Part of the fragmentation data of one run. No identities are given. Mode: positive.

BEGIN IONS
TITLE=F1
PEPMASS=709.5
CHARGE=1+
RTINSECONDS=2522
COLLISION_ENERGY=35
315.3 1
317.5 2
521.7 1
577.5 1
579.5 2
595.5 36
596.5 31
597.5 100
598.6 27
611.3 2
612.5 2
613.7 2
690.2 2
692.4 1
END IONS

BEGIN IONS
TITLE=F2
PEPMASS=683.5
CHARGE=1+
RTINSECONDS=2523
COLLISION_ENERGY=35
299.5 2
313.3 3
317.3 13
429.3 2
497.4 2
545.6 3
571.7 14
572.6 44
573.6 100
574.5 8
631.2 2
638.6 3
667.4 6
668.4 2
END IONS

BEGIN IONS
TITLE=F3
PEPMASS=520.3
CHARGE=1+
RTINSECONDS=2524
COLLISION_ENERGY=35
184.2 53
185.2 3
502.4 100
503.4 29
END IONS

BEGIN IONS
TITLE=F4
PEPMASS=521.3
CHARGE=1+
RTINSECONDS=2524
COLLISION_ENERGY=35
184.2 44
185.1 2
502.4 100
503.4 31
504.5 4
END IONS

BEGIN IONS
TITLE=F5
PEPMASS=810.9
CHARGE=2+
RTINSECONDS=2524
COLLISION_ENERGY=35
666.1 19
679.9 38
680.6 31
722.7 15
736.6 100
737.6 25
787.9 10
788.6 6
793.2 9
794.1 6
1065.5 10
1164.6 20
1165.6 14
1221.7 11
END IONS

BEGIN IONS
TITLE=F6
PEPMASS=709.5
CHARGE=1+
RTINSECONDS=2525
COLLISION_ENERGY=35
317.4 5
337.3 1
523.8 2
539.7 1
579.5 4
595.6 38
596.6 33
597.6 100
598.5 25
611.4 4
612.6 2
613.4 2
691.4 3
692.6 1
END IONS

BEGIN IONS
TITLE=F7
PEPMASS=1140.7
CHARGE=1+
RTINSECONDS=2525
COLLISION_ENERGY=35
1010.7 4
1011.7 4
1053.6 2
1054.6 2
1081.6 100
1082.7 51
1083.6 25
1084.6 5
1111.7 3
1112.8 2
1121.6 35
1122.7 22
1123.8 9
1124.7 3
END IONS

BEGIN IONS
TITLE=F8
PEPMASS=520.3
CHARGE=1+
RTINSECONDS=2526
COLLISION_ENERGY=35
184.1 43
185.2 4
502.5 100
503.4 23
END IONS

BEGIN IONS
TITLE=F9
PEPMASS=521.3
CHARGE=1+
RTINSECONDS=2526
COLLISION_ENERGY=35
184.1 44
185.2 3
502.4 100
503.4 26
504.4 3
END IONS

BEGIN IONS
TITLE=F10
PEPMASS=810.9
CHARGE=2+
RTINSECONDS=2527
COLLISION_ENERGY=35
666.2 15
680.1 62
680.9 11
722.7 19
736.7 100
737.6 23
787.9 8
788.7 9
792.9 7
793.7 10
1065.6 9
1164.6 21
1165.6 13
1221.5 9
END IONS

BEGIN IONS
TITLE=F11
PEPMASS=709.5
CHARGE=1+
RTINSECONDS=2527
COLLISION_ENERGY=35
317.4 3
505.5 1
523.5 2
577.5 2
579.6 1
595.6 30
596.7 29
597.6 100
598.6 29
609.5 1
611.4 5
612.3 2
613.4 1
691.4 2
END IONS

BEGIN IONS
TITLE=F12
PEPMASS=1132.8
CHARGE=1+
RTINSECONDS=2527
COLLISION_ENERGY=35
665.3 5
892.7 1
1043.4 3
1083.3 1
1101.5 100
END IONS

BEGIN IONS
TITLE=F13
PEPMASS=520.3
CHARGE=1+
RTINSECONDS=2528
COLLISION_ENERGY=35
184.1 42
185.1 2
502.4 100
503.5 25
END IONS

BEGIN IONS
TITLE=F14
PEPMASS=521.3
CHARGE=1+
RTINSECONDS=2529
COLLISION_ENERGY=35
184.1 40
185.2 2
502.4 100
503.4 27
504.5 3
END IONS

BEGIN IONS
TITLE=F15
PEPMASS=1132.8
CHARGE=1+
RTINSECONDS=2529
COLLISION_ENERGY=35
520.5 2
665.4 4
810.8 2
892.3 2
1043.4 2
1083.7 1
1101.5 100
1102.6 5
END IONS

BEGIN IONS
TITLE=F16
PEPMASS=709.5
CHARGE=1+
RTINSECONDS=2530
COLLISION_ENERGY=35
317.4 2
337.5 2
486.9 1
553.3 1
559.3 2
578.9 2
595.6 41
596.7 39
597.6 100
598.6 25
611.5 6
675.6 2
690.7 3
691.6 2
END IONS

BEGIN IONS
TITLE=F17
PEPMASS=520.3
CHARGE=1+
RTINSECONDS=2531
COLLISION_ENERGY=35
184.1 41
185.2 2
502.5 100
503.4 21
END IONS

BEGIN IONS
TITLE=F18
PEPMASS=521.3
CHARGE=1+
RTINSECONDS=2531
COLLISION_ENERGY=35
184.2 44
185.1 3
502.4 100
503.4 30
504.4 2
END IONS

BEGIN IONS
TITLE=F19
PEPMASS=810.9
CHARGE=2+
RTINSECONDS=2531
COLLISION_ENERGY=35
666.1 23
680.1 61
681.0 15
722.7 18
736.7 100
737.7 17
788.2 21
789.0 7
793.3 9
1065.6 6
1164.5 20
1165.7 10
1221.6 9
1222.8 6
END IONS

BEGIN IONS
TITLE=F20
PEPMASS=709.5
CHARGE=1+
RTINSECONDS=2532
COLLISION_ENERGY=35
281.2 2
317.3 5
337.4 3
521.7 1
561.6 1
579.7 1
595.5 39
596.6 30
597.6 100
598.6 35
611.5 5
613.6 2
689.4 1
691.6 4
END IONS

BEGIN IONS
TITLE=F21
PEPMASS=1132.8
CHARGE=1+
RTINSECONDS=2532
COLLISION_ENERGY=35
665.4 5
859.6 1
892.5 1
1043.5 4
1101.5 100
1102.6 3
END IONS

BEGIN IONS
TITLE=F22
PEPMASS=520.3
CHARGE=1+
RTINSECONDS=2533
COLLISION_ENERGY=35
184.2 42
185.2 2
502.5 100
503.4 23
END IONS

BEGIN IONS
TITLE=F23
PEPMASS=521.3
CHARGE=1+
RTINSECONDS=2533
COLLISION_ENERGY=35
184.2 40
185.2 4
502.4 100
503.4 30
504.5 5
END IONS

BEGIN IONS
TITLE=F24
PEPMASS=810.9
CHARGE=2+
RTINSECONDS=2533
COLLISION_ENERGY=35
666.1 25
679.9 48
680.6 47
722.4 11
727.9 9
736.6 100
737.5 28
788.2 17
793.1 12
1065.5 11
1164.6 21
1165.6 13
1221.6 10
1222.6 9
END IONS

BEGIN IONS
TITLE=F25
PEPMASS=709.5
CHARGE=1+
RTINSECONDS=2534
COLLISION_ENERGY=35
315.2 1
317.4 3
318.4 3
579.7 2
595.6 35
596.5 33
597.5 100
598.6 21
611.6 3
612.4 1
689.5 2
691.2 2
END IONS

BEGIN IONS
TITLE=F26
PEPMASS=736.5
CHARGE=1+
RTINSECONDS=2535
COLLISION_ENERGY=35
308.3 1
595.5 100
596.6 35
623.3 3
624.4 2
625.7 1
END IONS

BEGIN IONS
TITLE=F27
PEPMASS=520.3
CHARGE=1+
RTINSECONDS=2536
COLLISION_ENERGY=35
184.1 40
185.2 2
502.4 100
503.5 26
END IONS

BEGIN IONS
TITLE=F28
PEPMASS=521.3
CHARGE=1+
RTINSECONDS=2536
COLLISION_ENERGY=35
184.1 39
185.1 2
502.4 100
503.4 25
504.4 5
END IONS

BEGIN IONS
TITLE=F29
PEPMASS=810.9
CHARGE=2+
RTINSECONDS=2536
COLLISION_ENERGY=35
665.9 11
666.6 10
679.8 37
680.4 26
681.0 11
722.8 11
736.6 100
737.4 15
788.1 14
793.3 12
1065.6 10
1164.6 20
1165.6 10
1221.6 8
END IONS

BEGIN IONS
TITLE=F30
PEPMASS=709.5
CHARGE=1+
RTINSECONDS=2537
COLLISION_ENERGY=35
317.3 3
471.7 1
579.6 1
595.6 36
596.6 36
597.5 100
598.5 22
610.8 1
611.6 4
612.5 2
613.7 1
691.5 2
692.5 3
END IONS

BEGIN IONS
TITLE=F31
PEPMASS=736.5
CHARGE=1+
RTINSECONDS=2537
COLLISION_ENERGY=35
595.5 100
596.5 34
623.6 1
624.6 2
END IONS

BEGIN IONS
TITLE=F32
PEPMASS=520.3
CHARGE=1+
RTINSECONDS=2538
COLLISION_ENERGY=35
184.1 40
185.2 2
258.3 1
502.5 100
503.4 24
END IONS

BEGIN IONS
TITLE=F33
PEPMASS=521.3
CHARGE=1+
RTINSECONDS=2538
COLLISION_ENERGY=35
184.2 35
185.2 2
502.5 100
503.4 26
504.4 3
END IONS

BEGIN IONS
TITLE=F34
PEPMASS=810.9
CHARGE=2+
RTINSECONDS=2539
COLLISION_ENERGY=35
666.1 31
680.1 91
680.9 23
722.7 27
736.4 100
737.0 93
737.6 40
788.2 28
789.2 10
792.7 10
1065.6 16
1164.6 33
1165.6 17
1221.7 15
END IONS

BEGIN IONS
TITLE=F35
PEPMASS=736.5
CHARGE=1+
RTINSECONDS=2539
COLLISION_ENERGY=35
595.4 100
596.6 37
623.5 3
624.3 1
712.2 1
END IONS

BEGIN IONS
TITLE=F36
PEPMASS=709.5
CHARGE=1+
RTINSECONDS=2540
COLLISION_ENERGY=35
317.3 3
335.4 2
521.7 2
578.6 1
579.5 2
595.5 39
596.7 36
597.5 100
598.6 23
609.7 2
611.6 6
612.7 2
690.7 2
691.8 1
END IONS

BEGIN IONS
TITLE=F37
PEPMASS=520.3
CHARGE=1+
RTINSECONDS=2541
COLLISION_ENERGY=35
184.1 42
185.2 2
258.4 1
502.4 100
503.5 26
END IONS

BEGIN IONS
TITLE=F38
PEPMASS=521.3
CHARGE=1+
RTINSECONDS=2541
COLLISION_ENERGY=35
184.1 38
185.2 3
502.4 100
503.4 23
504.4 6
END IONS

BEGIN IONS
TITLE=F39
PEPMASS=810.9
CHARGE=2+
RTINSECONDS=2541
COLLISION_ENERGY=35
666.2 19
680.1 54
681.0 15
722.6 12
736.6 100
737.6 21
788.1 14
793.3 11
1065.6 8
1066.7 7
1164.6 19
1165.6 16
1221.6 9
1222.6 8
END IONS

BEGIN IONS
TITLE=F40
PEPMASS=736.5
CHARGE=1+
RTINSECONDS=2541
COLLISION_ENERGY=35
383.1 1
573.4 1
595.4 100
596.5 35
623.6 2
625.5 1
END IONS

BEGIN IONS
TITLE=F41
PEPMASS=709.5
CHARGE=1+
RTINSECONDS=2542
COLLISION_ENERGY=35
317.3 4
335.4 1
400.1 1
499.6 1
577.6 2
579.5 2
595.5 34
596.5 33
597.5 100
598.6 20
609.6 2
611.5 5
691.2 2
692.4 2
END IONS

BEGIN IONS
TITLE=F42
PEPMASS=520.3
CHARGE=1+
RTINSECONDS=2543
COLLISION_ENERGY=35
184.2 48
185.2 2
258.1 1
502.4 100
503.5 24
END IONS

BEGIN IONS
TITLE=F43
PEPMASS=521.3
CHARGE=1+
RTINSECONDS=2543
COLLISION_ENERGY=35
184.1 38
185.1 1
502.4 100
503.4 25
504.4 4
END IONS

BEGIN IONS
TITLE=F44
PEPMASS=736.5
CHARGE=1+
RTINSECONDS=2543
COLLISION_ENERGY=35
595.4 100
596.4 32
623.7 2
624.6 1
END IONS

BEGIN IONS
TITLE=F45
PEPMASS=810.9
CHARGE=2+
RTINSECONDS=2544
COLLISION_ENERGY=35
666.1 15
680.1 60
681.0 13
722.7 17
727.7 6
736.6 100
737.5 16
787.9 7
788.7 13
1065.5 6
1066.6 6
1164.6 20
1165.6 14
1221.7 9
END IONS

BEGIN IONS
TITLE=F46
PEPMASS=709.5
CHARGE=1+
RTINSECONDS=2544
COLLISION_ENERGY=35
315.7 1
317.4 1
318.5 1
337.4 1
498.9 1
595.5 29
596.6 35
597.6 100
598.5 25
611.5 3
612.8 1
613.7 1
689.3 2
692.4 2
END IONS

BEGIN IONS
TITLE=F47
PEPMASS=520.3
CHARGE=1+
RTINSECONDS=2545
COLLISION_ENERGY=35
184.1 40
185.2 3
502.4 100
503.4 26
END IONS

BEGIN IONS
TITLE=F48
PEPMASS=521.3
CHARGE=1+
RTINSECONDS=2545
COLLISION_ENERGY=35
184.1 41
185.2 2
502.4 100
503.4 23
504.5 5
END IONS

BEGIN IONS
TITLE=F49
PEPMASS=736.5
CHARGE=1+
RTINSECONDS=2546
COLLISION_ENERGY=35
317.2 1
595.5 100
596.5 35
623.6 1
END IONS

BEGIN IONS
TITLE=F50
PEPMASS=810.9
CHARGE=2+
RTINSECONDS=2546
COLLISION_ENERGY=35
666.1 19
679.8 38
680.6 35
722.7 18
727.8 6
736.7 100
737.5 19
788.1 16
793.2 12
1065.6 8
1164.6 23
1165.7 14
1221.6 11
1222.7 6
END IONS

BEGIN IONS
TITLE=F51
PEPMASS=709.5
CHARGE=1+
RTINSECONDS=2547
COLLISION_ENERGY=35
317.4 4
503.2 1
577.6 2
579.8 1
595.6 42
596.6 34
597.6 100
598.6 22
611.4 3
655.9 2
689.4 1
690.4 1
691.5 2
692.4 1
END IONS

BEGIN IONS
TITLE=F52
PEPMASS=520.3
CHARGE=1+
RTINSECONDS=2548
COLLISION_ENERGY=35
184.0 40
185.2 2
502.4 100
503.4 20
END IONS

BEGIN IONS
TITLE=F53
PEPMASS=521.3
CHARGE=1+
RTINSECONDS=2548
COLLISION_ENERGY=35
184.2 42
185.2 2
502.4 100
503.4 26
504.4 4
END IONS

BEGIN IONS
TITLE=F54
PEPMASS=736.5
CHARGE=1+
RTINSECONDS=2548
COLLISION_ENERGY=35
595.5 100
596.5 37
623.4 2
END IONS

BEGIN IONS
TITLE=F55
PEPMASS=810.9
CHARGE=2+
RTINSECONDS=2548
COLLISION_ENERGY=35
666.1 17
680.1 68
681.0 15
722.6 17
736.6 100
737.6 26
787.9 14
788.6 15
793.1 11
1065.6 7
1066.4 6
1164.6 21
1165.6 9
1221.6 9
END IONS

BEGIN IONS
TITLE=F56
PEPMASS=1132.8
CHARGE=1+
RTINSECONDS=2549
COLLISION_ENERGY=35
665.4 4
892.1 2
1043.6 3
1083.8 2
1100.9 7
1101.5 100
1102.5 5
END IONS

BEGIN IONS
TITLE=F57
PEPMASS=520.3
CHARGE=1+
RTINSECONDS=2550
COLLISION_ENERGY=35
184.1 41
185.2 2
502.4 100
503.4 28
END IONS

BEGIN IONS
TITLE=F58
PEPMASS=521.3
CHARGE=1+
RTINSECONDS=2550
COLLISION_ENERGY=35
184.1 39
185.2 2
502.4 100
503.4 29
504.5 4
END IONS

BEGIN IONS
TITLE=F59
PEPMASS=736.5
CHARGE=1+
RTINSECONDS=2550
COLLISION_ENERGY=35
595.5 100
596.6 37
623.6 1
END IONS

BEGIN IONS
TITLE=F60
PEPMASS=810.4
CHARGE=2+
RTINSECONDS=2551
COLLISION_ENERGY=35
666.1 17
680.1 65
681.1 13
722.7 18
723.6 6
736.6 100
737.6 22
788.2 14
789.1 5
793.2 6
1065.5 10
1164.6 15
1165.6 9
1221.6 8
END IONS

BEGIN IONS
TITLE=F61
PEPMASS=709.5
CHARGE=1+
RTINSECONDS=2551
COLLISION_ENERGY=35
315.2 1
317.4 5
337.4 1
559.5 2
560.9 1
579.6 2
595.5 42
596.5 28
597.5 100
598.6 25
611.4 6
689.6 2
691.6 3
692.5 2
END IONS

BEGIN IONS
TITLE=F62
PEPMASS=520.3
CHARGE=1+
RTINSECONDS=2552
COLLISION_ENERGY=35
184.1 43
185.1 2
502.4 100
503.4 22
END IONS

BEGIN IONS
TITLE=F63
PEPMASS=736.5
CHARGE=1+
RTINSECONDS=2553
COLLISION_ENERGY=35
595.5 100
596.4 35
623.5 2
END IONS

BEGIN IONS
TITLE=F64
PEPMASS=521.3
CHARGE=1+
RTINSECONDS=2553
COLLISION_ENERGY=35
184.2 41
185.1 2
502.4 100
503.4 29
504.4 3
END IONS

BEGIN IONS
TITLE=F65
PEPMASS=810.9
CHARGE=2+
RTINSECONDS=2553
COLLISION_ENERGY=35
666.1 23
680.1 68
681.0 13
722.4 10
723.2 14
736.6 100
737.6 18
787.9 10
788.6 15
793.2 11
1065.5 9
1164.6 24
1165.7 13
1221.6 10
END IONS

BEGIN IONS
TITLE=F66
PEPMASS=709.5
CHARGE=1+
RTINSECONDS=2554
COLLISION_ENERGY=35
317.4 5
319.2 2
337.4 2
522.6 1
541.5 2
559.6 1
579.9 2
595.5 38
596.5 32
597.5 100
598.6 24
611.5 5
689.5 2
692.5 2
END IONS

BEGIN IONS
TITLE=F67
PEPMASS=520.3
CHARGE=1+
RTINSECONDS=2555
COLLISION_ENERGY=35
184.1 49
185.2 2
502.4 100
503.4 28
END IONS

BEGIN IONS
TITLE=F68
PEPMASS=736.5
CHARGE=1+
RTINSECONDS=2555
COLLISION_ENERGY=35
317.3 1
595.4 100
596.5 28
623.4 1
END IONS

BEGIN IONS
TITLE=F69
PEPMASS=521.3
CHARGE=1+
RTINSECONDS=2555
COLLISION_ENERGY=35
184.1 43
185.1 3
258.2 2
502.4 100
503.4 24
504.4 4
END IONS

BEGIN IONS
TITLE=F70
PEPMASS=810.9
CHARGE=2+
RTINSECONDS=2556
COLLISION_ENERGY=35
666.0 16
667.2 5
680.1 56
681.1 11
722.7 18
727.8 5
736.6 100
737.5 14
788.2 14
793.4 6
1065.5 7
1164.6 18
1165.6 10
1221.7 7
END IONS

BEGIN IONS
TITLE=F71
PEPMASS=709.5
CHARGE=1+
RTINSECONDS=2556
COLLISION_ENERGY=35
317.3 5
337.2 2
559.4 1
577.3 1
579.1 1
595.5 33
596.7 39
597.6 100
598.7 29
611.6 4
613.6 1
673.0 1
691.2 1
692.6 1
END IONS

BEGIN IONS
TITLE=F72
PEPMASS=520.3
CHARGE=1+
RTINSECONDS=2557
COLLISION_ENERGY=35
184.1 46
185.2 3
258.2 1
502.4 100
503.5 26
END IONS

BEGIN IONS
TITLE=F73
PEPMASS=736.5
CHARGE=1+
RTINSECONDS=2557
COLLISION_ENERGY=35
317.4 1
595.5 100
596.5 37
END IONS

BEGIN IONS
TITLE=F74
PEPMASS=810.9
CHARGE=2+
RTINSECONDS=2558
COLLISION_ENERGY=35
666.1 14
680.1 41
680.9 7
722.7 10
728.2 5
736.8 100
788.2 13
793.6 5
1065.5 7
1164.6 16
1165.6 11
1166.8 4
1221.5 8
1222.7 6
END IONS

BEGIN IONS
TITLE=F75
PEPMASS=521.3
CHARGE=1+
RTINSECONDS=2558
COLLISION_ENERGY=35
184.1 46
185.2 2
258.1 2
502.4 100
503.4 30
504.4 4
END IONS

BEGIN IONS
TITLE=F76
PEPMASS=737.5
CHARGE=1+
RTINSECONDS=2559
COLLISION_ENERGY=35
595.5 100
596.5 39
597.6 10
END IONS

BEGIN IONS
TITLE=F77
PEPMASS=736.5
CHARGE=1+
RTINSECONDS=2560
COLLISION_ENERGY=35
317.4 1
595.5 100
596.5 33
623.6 2
END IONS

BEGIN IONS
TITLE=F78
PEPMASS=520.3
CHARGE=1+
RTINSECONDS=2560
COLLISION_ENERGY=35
184.1 45
185.1 2
502.4 100
503.5 25
END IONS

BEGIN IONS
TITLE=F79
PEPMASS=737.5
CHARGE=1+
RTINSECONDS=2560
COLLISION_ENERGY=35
595.5 100
596.5 40
597.5 11
623.5 1
END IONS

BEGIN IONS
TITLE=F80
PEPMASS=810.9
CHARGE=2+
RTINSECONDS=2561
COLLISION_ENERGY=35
666.2 17
679.9 31
680.6 48
722.6 16
728.4 5
736.6 100
737.5 14
788.0 10
789.0 5
793.2 5
1065.6 6
1164.6 24
1165.7 6
1221.6 10
END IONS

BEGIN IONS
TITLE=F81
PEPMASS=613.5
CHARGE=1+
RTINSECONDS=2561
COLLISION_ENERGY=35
315.2 9
335.4 10
341.5 10
369.6 12
449.2 9
450.4 9
489.5 9
503.4 17
521.5 46
522.5 17
539.6 20
577.6 15
595.5 100
596.6 24
END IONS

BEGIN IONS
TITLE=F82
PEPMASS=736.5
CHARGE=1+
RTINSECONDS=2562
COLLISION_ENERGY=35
595.5 100
596.6 32
623.6 1
END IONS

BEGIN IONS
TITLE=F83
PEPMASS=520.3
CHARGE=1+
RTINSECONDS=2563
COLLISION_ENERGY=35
184.1 48
185.2 3
502.4 100
503.4 25
END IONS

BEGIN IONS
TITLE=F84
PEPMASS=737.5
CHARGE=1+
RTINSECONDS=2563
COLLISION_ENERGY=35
595.5 100
596.5 42
597.5 12
END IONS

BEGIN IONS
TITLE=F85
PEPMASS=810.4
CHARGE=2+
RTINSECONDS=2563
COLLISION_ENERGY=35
666.1 19
679.8 38
680.5 22
681.2 10
722.7 13
736.6 100
737.6 15
787.9 7
788.5 11
793.7 7
1065.5 7
1164.6 16
1165.5 10
1221.6 10
END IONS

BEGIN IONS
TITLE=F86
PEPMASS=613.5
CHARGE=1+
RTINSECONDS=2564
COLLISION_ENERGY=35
297.3 11
333.2 9
335.5 10
449.4 9
489.5 12
503.4 35
521.5 32
522.6 13
529.4 12
539.4 23
540.6 9
543.6 11
595.6 100
596.6 30
END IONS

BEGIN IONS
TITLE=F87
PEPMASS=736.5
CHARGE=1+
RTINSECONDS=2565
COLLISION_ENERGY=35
595.5 100
596.6 34
END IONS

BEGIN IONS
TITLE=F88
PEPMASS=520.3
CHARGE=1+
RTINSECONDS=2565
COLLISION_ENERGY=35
184.1 54
185.3 3
502.4 100
503.5 25
END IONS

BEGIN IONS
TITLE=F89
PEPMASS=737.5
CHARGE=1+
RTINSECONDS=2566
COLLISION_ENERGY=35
595.5 100
596.5 40
597.6 11
END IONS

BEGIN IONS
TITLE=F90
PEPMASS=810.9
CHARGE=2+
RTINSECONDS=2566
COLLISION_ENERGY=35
665.8 13
666.6 11
680.1 63
681.1 12
722.6 16
736.7 100
737.7 13
788.1 20
1065.5 8
1164.7 16
1165.7 11
1166.7 5
1221.7 10
1222.6 8
END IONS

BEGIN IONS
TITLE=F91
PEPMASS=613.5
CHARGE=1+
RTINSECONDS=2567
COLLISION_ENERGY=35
261.3 7
335.4 11
337.5 11
461.6 8
503.4 26
521.5 40
522.6 12
529.5 13
539.4 21
540.6 11
543.4 13
577.5 9
595.5 100
596.6 27
END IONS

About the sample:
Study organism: Glycine max
MS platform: LTQ-FT (Thermo Fisher Scientific)
Sample: tissue: green seed; organism: Glycine max; cultivar: Koitozairai
Study: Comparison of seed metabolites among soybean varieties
